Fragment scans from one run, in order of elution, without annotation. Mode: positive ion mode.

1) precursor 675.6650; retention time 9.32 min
strong (over 20%) at m/z 360.3500,640.6229,642.2748.
weak (up to 20%) at m/z 281.2832,638.5773,639.9887,640.4000,641.6870,641.9089,641.9620,642.0640,642.1059,642.4722,642.6631,642.8746,643.2537,658.6356,675.6602.

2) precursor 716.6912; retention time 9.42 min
strong (over 20%) at m/z 640.6253,716.6900.
weak (up to 20%) at m/z 59.0629,360.3523.

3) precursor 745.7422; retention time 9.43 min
strong (over 20%) at m/z 640.6257,716.6885.
weak (up to 20%) at m/z 88.1129,360.3521,638.5648,716.4334,716.4949,716.5535,745.7433.

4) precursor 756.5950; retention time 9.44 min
strong (over 20%) at m/z 640.6268,716.6895,745.7397,756.6052.
weak (up to 20%) at m/z 355.2521,360.3543,365.1357,366.1422,373.2581,397.2989,415.3004,696.5816,716.4691,716.5429,745.5381,745.6141,745.6365,745.6974.

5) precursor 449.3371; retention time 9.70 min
strong (over 20%) at m/z 59.0631,383.3310,449.3371.
weak (up to 20%) at m/z 59.0852,145.1022,149.1314,157.0975,213.1641,251.0535,341.0055,382.0995,383.1841,383.2067,383.2222,383.2423,383.2829,384.1898.

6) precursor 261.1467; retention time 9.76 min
strong (over 20%) at m/z 130.1584.
weak (up to 20%) at m/z 98.9762,140.0044,141.0062,158.0094,159.0160,159.0308,159.0486,160.0371,177.0068,177.0448,195.0533,196.0202,196.0557,201.0581,219.0566,220.0908,238.0720.

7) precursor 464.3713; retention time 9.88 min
strong (over 20%) at m/z 74.0977,149.0228.
weak (up to 20%) at m/z 88.1128,121.0283,148.9977,149.0566,153.9694,167.0318,171.1348,181.0492,191.0710,209.0793,210.0861,327.0379,431.0804,447.1314,464.3705.

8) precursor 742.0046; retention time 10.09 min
strong (over 20%) at m/z 577.8500,742.0057.
weak (up to 20%) at m/z 576.8422,659.9277.

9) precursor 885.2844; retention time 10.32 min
strong (over 20%) at m/z 580.8270,581.8325,885.2873.
weak (up to 20%) at m/z 579.8203,582.8380,611.8783,612.8835,613.8892,614.8926.

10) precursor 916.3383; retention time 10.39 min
strong (over 20%) at m/z 611.8779,612.8846,916.3361.
weak (up to 20%) at m/z 610.8701,613.8898,614.8926,913.4000.

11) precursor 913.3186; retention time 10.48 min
strong (over 20%) at m/z 608.8590,609.8655,610.8715,913.3161.
weak (up to 20%) at m/z 607.8519,611.8777,612.8842,613.8888,614.8905,910.3877.

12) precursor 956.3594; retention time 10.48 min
strong (over 20%) at m/z 608.8583,609.8635,610.8706,611.8766,612.8818,913.3179,956.3557.
weak (up to 20%) at m/z 59.0625,607.8526,613.8869,614.8860.

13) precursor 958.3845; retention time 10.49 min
strong (over 20%) at m/z 59.0629,608.8561,609.8630,610.8698,611.8757,913.3152,956.3540.
weak (up to 20%) at m/z 607.8583,612.8831,613.8876,614.9023,910.4516.

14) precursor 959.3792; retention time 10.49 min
strong (over 20%) at m/z 913.3162,959.3769.
weak (up to 20%) at m/z 59.0630,608.8591,609.8621,610.8677,611.8777,612.8824,613.8837,956.3547.

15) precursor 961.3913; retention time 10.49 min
strong (over 20%) at m/z 958.3690,959.3766.
weak (up to 20%) at m/z 59.0620,608.8627,609.8629,610.8694,611.8740,612.8871,613.8901,913.3148,956.3530,961.3878.

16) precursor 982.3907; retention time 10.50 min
strong (over 20%) at m/z 958.3677,959.3753,961.3867,982.3891.
weak (up to 20%) at m/z 88.1131,608.8608,609.8674,610.8717,611.8789,612.8861,613.8920,913.3173,923.3058,956.3531,961.8359.

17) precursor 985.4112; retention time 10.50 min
strong (over 20%) at m/z 959.3752,982.3822,985.4062.
weak (up to 20%) at m/z 88.1131,89.1158,608.8566,609.8588,610.8680,611.8722,612.8815,613.8870,913.3160,923.3051,924.3030,956.3560,958.3683,961.3827,982.2604.

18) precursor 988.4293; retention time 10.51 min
strong (over 20%) at m/z 988.4259.
weak (up to 20%) at m/z 88.1136,89.1163,913.3160,958.3702,959.3733,961.3817,982.3878,985.2563,985.4072.

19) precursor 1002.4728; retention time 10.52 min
strong (over 20%) at m/z 102.1285,988.4253.
weak (up to 20%) at m/z 103.1311,919.2768,920.2833,921.2935,959.3751,982.3967,985.4092.

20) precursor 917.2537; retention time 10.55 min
strong (over 20%) at m/z 611.8791,612.8830,613.8893.
weak (up to 20%) at m/z 610.9175,614.8960,615.8960,914.4020.

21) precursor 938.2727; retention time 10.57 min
strong (over 20%) at m/z 612.8852,613.8911,917.3446,938.2756.
weak (up to 20%) at m/z 611.8793,614.8945,917.2717.

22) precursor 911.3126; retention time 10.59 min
strong (over 20%) at m/z 911.3068.
weak (up to 20%) at m/z 605.8417,606.8463,607.8522,608.8585,609.8643,610.8712,611.8760,612.8822,613.8889,908.3853.

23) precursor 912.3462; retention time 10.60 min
strong (over 20%) at m/z 606.8468,607.8521,608.8589,609.8647,610.8708,611.8770,612.8824.
weak (up to 20%) at m/z 613.8893.

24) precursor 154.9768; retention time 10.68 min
strong (over 20%) at m/z 54.9409,130.1592,131.9660,132.1402,149.0216,149.9713.
weak (up to 20%) at m/z 69.9634,127.0700,132.1642.

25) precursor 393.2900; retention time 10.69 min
strong (over 20%) at m/z 149.0230.
weak (up to 20%) at m/z 57.0720,121.0302,150.0238,151.0270,167.0336,191.0678,209.0805,279.1568,391.2856,391.3106,393.2908.

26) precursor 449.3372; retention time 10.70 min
strong (over 20%) at m/z 59.0626,149.0225,391.2851,413.2634.
weak (up to 20%) at m/z 150.0244,151.0253,151.0426,167.0333,181.0506,191.0686,209.0796,210.0896,279.1600,281.1627,301.1377,330.9821,413.3051,436.3358.

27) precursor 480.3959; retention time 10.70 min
strong (over 20%) at m/z 88.1130,391.2873,413.2645,478.3887.
weak (up to 20%) at m/z 89.1176,149.0231,167.0364,191.0711,209.0823,279.1583,301.1439,449.2981,449.3338,449.3579,461.2815,478.8669,480.4022.

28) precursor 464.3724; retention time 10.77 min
strong (over 20%) at m/z 74.0970,159.0184,244.2054,261.1128,261.1280,464.3679.
weak (up to 20%) at m/z 74.1068,88.1103,133.0679,149.0287,177.0066,177.0292,177.0635,178.0437,200.9239,201.0591,201.0960,327.0445.

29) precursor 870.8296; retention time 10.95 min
strong (over 20%) at m/z 579.5338,581.5404,582.5433,583.5465,870.8289.
weak (up to 20%) at m/z 580.5367,854.7937.

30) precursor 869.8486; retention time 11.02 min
strong (over 20%) at m/z 580.5369,581.5403,582.5432.
weak (up to 20%) at m/z 579.5328,867.0367.

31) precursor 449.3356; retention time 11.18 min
strong (over 20%) at m/z 59.0630,149.0232.
weak (up to 20%) at m/z 59.0733,102.1318,121.0249,149.1313,191.0682,449.3387.

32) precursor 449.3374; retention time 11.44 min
strong (over 20%) at m/z 59.0626,261.1192,449.3377.
weak (up to 20%) at m/z 177.0385,178.0098,178.0449,201.0582,219.0760,219.0953,238.1050,242.9698,260.9775,261.1985,347.0139,348.3442,371.2070,389.0470,414.3385.

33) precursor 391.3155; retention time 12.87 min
strong (over 20%) at m/z 149.0235.
weak (up to 20%) at m/z 57.0723,71.0871,113.1328,121.0282,167.0337,191.0696,209.0804,279.1584.

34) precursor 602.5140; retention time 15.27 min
strong (over 20%) at m/z 88.1128,212.1173,602.5139.
weak (up to 20%) at m/z 427.3022,483.3720.

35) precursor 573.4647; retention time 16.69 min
strong (over 20%) at m/z 59.0625,573.4649.

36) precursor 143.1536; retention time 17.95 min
strong (over 20%) at m/z 143.1538.
weak (up to 20%) at m/z 59.0624,60.0469,84.0824,101.1089,125.1076.

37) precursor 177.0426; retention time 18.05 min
strong (over 20%) at m/z 56.9666,56.9739,98.9754,116.9871,117.0164,119.0857,158.1005,158.1671,177.0430.
weak (up to 20%) at m/z 54.9890,71.9488,71.9566,118.0891,134.9993,158.0118,159.0749.

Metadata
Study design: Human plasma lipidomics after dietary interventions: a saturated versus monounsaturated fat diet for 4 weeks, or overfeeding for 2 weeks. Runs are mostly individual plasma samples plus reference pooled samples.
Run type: pooled QC
Dataset: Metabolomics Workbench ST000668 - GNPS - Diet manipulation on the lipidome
